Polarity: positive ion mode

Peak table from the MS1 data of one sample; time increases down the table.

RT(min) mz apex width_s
18.02 145.987 5.7e0 5
18.03 109.020 1.7e1 10
18.03 452.715 8.4e0 3
18.04 597.638 1.7e1 5
18.05 158.002 2.4e1 9
18.05 454.766 1.1e1 4
18.05 124.955 9.8e0 7
18.05 263.867 4.3e1 9
18.06 117.938 3.0e1 8
18.06 149.955 2.6e1 6
18.06 146.980 2.5e1 4
18.06 133.929 9.1e0 4
18.06 714.583 8.1e0 6
18.06 235.868 8.1e0 4
18.07 512.817 3.2e1 5
18.07 103.956 9.1e0 5
18.07 554.697 5.8e0 3
18.08 256.893 2.6e1 5
18.08 276.893 2.6e1 5
18.08 217.857 2.0e1 11
18.08 187.956 1.2e1 3
18.08 125.470 9.1e0 5
18.08 714.576 7.7e0 5
18.09 478.722 1.2e1 4
18.09 508.701 6.1e0 4
18.10 303.887 5.2e1 7
18.10 509.723 3.2e1 4
18.10 275.892 3.1e1 7
18.10 300.896 1.4e1 4
18.10 185.980 1.2e1 5
18.10 102.017 1.0e1 4
18.10 136.462 1.0e1 10
18.10 148.470 6.6e0 6
18.11 247.862 2.2e1 6
18.11 152.993 2.0e1 5
18.11 305.889 1.7e1 4
18.11 105.964 7.2e0 3
18.13 147.973 3.7e1 6
18.13 276.899 3.4e1 7
18.14 115.970 4.3e1 21
